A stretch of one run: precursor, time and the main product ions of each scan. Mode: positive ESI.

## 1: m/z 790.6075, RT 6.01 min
Peak m/z | 184.073 | 369.351 | 404.391 | 649.515 | 732.551
intensity | 153 | 83 | 24 | 64 | 1000

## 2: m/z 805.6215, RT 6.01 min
Peak m/z | 184.073 | 622.473 | 622.499 | 645.472 | 732.554 | 746.475 | 769.477 | 782.565 | 787.608 | 805.616
intensity | 246 | 15 | 23 | 14 | 29 | 34 | 11 | 51 | 13 | 1000

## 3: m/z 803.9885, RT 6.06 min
Peak m/z | 184.073 | 185.078 | 603.532 | 621.479 | 745.474 | 758.571 | 782.568 | 783.571 | 784.574 | 786.561
intensity | 673 | 70 | 48 | 47 | 57 | 81 | 872 | 1000 | 474 | 35

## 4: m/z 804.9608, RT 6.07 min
Peak m/z | 184.073 | 621.481 | 717.583 | 745.472 | 746.480 | 780.545 | 782.566 | 783.565 | 784.573 | 785.571
intensity | 746 | 1000 | 960 | 910 | 104 | 137 | 254 | 514 | 299 | 147

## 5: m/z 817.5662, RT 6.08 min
Peak m/z | 184.074 | 185.076 | 628.533 | 717.589 | 758.566 | 759.569 | 806.564
intensity | 166 | 23 | 25 | 26 | 73 | 1000 | 66

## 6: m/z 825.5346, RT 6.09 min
Peak m/z | 184.074 | 185.074 | 550.314 | 609.515 | 765.592 | 766.502 | 766.531 | 766.560 | 767.574 | 783.569
intensity | 401 | 75 | 65 | 76 | 86 | 86 | 67 | 199 | 1000 | 99

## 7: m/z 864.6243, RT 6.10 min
Peak m/z | 184.073 | 522.525 | 540.533 | 806.565 | 846.632 | 864.631
intensity | 138 | 76 | 192 | 1000 | 167 | 555

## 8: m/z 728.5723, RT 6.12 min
Peak m/z | 124.997 | 184.072 | 587.502 | 599.505 | 680.505 | 717.585
intensity | 62 | 1000 | 657 | 78 | 37 | 63

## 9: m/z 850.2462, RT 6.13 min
Peak m/z | 281.052 | 341.012 | 355.069 | 371.087 | 371.105 | 429.101 | 445.117 | 782.563 | 815.222 | 850.252
intensity | 125 | 76 | 368 | 64 | 309 | 64 | 92 | 443 | 191 | 1000

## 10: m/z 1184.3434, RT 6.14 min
Peak m/z | 184.082 | 745.476 | 780.535 | 782.536 | 782.570 | 792.602 | 793.568 | 804.547 | 805.572 | 1184.342
intensity | 63 | 266 | 78 | 454 | 506 | 104 | 157 | 1000 | 132 | 694

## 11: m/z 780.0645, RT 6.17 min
Peak m/z | 184.072 | 185.076 | 575.501 | 597.484 | 721.476 | 758.563 | 759.567 | 760.573
intensity | 455 | 49 | 24 | 93 | 142 | 636 | 1000 | 451

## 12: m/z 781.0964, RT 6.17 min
Peak m/z | 146.981 | 184.072 | 597.487 | 598.490 | 721.477 | 722.476 | 758.570 | 759.577 | 760.570 | 761.579
intensity | 218 | 1000 | 882 | 698 | 716 | 862 | 514 | 555 | 621 | 538

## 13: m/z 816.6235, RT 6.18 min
Peak m/z | 184.073 | 758.567 | 816.616
intensity | 125 | 1000 | 216

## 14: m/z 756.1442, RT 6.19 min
Peak m/z | 124.995 | 184.072 | 185.068
intensity | 63 | 1000 | 38

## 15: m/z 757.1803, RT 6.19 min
Peak m/z | 184.073 | 185.065 | 185.076 | 186.078 | 478.325
intensity | 1000 | 26 | 84 | 52 | 70

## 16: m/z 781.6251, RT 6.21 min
Peak m/z | 146.982 | 184.073 | 576.507 | 597.484 | 598.488 | 721.476 | 722.480 | 758.566
intensity | 88 | 903 | 174 | 126 | 688 | 107 | 1000 | 218

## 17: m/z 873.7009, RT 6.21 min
Peak m/z | 184.073 | 758.567 | 786.582 | 873.704
intensity | 110 | 1000 | 22 | 107

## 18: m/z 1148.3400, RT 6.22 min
Peak m/z | 184.074 | 597.482 | 721.443 | 721.482 | 758.563 | 780.547 | 1148.334
intensity | 60 | 38 | 30 | 91 | 744 | 1000 | 466

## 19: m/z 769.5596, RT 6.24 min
Peak m/z | 184.073 | 185.076 | 575.495 | 586.481 | 597.482 | 600.500 | 721.475 | 751.545 | 758.566 | 759.570
intensity | 549 | 52 | 21 | 23 | 99 | 53 | 133 | 23 | 1000 | 42

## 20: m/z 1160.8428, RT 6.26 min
Peak m/z | 184.072 | 743.600 | 746.574 | 758.565 | 780.557 | 781.545 | 784.586 | 785.575 | 808.580 | 1160.850
intensity | 271 | 242 | 291 | 647 | 173 | 124 | 1000 | 373 | 202 | 665

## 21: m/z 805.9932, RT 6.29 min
Peak m/z | 184.073 | 185.074 | 601.511 | 623.500 | 747.489 | 747.575 | 781.552 | 784.584 | 785.585 | 786.585
intensity | 394 | 47 | 23 | 126 | 125 | 155 | 29 | 673 | 1000 | 425

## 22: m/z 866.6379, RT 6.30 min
Peak m/z | 184.072 | 808.582 | 866.636
intensity | 101 | 1000 | 250

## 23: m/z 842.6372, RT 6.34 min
Peak m/z | 184.073 | 784.582 | 842.633
intensity | 112 | 1000 | 215

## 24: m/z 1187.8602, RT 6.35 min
Peak m/z | 184.073 | 623.501 | 747.490 | 772.583 | 773.592 | 784.583 | 785.589 | 806.566 | 807.566 | 1187.864
intensity | 84 | 40 | 66 | 67 | 24 | 886 | 374 | 1000 | 534 | 498

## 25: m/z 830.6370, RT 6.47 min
Peak m/z | 184.073 | 647.498 | 743.573 | 771.487 | 772.582 | 830.632
intensity | 124 | 27 | 77 | 47 | 1000 | 334

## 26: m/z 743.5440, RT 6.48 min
Peak m/z | 124.999 | 184.072 | 185.076 | 502.328 | 503.332 | 601.515 | 602.521 | 734.570 | 735.568 | 741.187
intensity | 39 | 1000 | 319 | 40 | 55 | 51 | 636 | 36 | 32 | 55

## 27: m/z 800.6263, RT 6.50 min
Peak m/z | 184.073 | 742.573 | 768.583 | 772.582 | 773.585 | 790.571
intensity | 214 | 1000 | 44 | 27 | 33 | 28

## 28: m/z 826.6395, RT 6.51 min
Peak m/z | 184.073 | 768.587 | 826.638
intensity | 116 | 1000 | 215

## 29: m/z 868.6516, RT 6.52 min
Peak m/z | 184.073 | 768.590 | 810.598 | 868.650
intensity | 104 | 63 | 1000 | 304

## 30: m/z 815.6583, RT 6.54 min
Peak m/z | 184.072 | 185.075 | 630.551 | 632.501 | 756.505 | 757.619 | 758.578 | 759.563 | 760.577 | 797.645
intensity | 1000 | 49 | 114 | 54 | 130 | 98 | 36 | 546 | 59 | 115

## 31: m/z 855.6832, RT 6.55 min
Peak m/z | 184.073 | 655.555 | 760.560 | 768.585 | 796.599 | 797.615 | 810.584 | 810.615 | 811.607 | 855.686
intensity | 239 | 38 | 29 | 1000 | 23 | 104 | 58 | 31 | 20 | 741

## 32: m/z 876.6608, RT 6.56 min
Peak m/z | 184.072 | 760.582 | 761.583 | 818.602
intensity | 94 | 181 | 1000 | 53

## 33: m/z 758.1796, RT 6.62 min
Peak m/z | 124.999 | 184.073 | 185.076
intensity | 24 | 1000 | 71

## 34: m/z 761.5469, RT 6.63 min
Peak m/z | 86.098 | 125.000 | 184.072 | 184.962 | 185.075 | 496.338 | 497.343 | 578.520 | 759.150
intensity | 41 | 95 | 1000 | 43 | 439 | 30 | 40 | 25 | 163

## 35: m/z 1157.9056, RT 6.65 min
Peak m/z | 184.072 | 700.526 | 760.582 | 761.584 | 786.594 | 787.607 | 794.604
intensity | 55 | 26 | 1000 | 514 | 34 | 24 | 27

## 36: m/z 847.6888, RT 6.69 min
Peak m/z | 184.072 | 185.077 | 760.581 | 788.604 | 789.604
intensity | 180 | 22 | 1000 | 96 | 523

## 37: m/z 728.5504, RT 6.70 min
Peak m/z | 264.268 | 337.275 | 338.276 | 339.283 | 548.540 | 585.520 | 586.528 | 587.530 | 710.588 | 728.550
intensity | 81 | 34 | 44 | 26 | 99 | 51 | 65 | 506 | 243 | 1000

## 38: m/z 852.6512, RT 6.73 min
Peak m/z | 184.075 | 627.534 | 628.547 | 792.619 | 794.604 | 796.576
intensity | 235 | 25 | 37 | 56 | 1000 | 84

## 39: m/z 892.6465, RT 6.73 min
Peak m/z | 184.074 | 506.374 | 526.305 | 526.340 | 568.541 | 707.589 | 810.586 | 834.596 | 874.660 | 892.659
intensity | 281 | 49 | 50 | 84 | 87 | 78 | 125 | 1000 | 985 | 444

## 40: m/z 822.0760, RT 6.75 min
Peak m/z | 184.073 | 185.075 | 649.516 | 650.521 | 773.488 | 773.518 | 774.516 | 810.595 | 811.602 | 822.085
intensity | 763 | 112 | 156 | 51 | 60 | 64 | 144 | 861 | 1000 | 245

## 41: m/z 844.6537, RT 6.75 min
Peak m/z | 184.073 | 786.597 | 844.642
intensity | 113 | 1000 | 242

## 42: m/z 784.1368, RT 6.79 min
Peak m/z | 125.001 | 184.074 | 185.077
intensity | 38 | 1000 | 60

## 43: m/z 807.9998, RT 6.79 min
Peak m/z | 184.073 | 185.077 | 625.517 | 749.507 | 786.593 | 787.602 | 788.605
intensity | 485 | 51 | 81 | 85 | 944 | 1000 | 385

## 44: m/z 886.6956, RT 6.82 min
Peak m/z | 184.073 | 786.598 | 787.603 | 886.695
intensity | 122 | 1000 | 178 | 272

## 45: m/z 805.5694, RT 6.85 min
Peak m/z | 184.074 | 185.075 | 502.327 | 506.358 | 603.532 | 663.436 | 718.573 | 746.514 | 786.599 | 805.575
intensity | 160 | 30 | 38 | 54 | 25 | 28 | 33 | 48 | 35 | 1000

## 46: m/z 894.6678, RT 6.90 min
Peak m/z | 184.073 | 836.610 | 876.680 | 894.677
intensity | 119 | 1000 | 280 | 847

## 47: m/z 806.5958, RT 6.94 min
Peak m/z | 184.072 | 665.548 | 747.588 | 747.622 | 748.611
intensity | 1000 | 183 | 136 | 76 | 981

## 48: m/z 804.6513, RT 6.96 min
Peak m/z | 184.072 | 663.571 | 746.602 | 804.657
intensity | 150 | 25 | 1000 | 519

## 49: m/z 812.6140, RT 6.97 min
Peak m/z | 86.098 | 124.999 | 184.071 | 184.855 | 184.960 | 185.166 | 524.369 | 528.341 | 810.011 | 812.610
intensity | 8 | 18 | 192 | 9 | 11 | 10 | 17 | 7 | 49 | 1000

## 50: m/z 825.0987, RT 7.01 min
Peak m/z | 184.073 | 185.076 | 795.600 | 796.616 | 812.595 | 812.626 | 813.617 | 814.611 | 820.612 | 825.100
intensity | 1000 | 90 | 30 | 36 | 49 | 98 | 102 | 140 | 100 | 233

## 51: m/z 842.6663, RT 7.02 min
Peak m/z | 184.073 | 657.581 | 659.533 | 782.619 | 783.531 | 784.605 | 786.599 | 842.657
intensity | 125 | 12 | 14 | 13 | 47 | 35 | 495 | 1000

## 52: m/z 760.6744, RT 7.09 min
Peak m/z | 125.000 | 184.072 | 185.075 | 742.628 | 758.204
intensity | 49 | 1000 | 406 | 146 | 64

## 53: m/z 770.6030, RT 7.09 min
Peak m/z | 184.073 | 502.329 | 629.548 | 770.597
intensity | 216 | 10 | 407 | 1000

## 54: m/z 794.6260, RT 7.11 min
Peak m/z | 184.072 | 653.548 | 735.527
intensity | 660 | 1000 | 112

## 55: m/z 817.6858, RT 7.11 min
Peak m/z | 184.072 | 465.344 | 759.634 | 799.663 | 817.678
intensity | 321 | 32 | 747 | 24 | 1000

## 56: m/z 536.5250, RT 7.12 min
Peak m/z | 253.267 | 254.276 | 264.268 | 265.271 | 266.276 | 282.276 | 283.280 | 506.527 | 518.511 | 536.526
intensity | 28 | 20 | 146 | 232 | 131 | 19 | 23 | 22 | 73 | 1000

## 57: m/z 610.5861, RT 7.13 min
Peak m/z | 59.063 | 312.262 | 313.264 | 337.271 | 338.277 | 369.348 | 573.485 | 575.492 | 593.504 | 610.581
intensity | 108 | 44 | 36 | 23 | 51 | 45 | 26 | 662 | 70 | 1000

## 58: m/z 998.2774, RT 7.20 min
Peak m/z | 223.063 | 341.025 | 355.069 | 371.099 | 429.088 | 445.118 | 503.116 | 720.552 | 963.254 | 998.289
intensity | 24 | 59 | 184 | 154 | 138 | 109 | 48 | 73 | 98 | 1000

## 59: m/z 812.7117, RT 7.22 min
Peak m/z | 86.099 | 125.000 | 184.073 | 185.075 | 794.658 | 810.065
intensity | 24 | 64 | 1000 | 433 | 244 | 100

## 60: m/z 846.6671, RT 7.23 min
Peak m/z | 184.073 | 788.614
intensity | 150 | 1000

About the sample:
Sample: run type: pooled QC
Title: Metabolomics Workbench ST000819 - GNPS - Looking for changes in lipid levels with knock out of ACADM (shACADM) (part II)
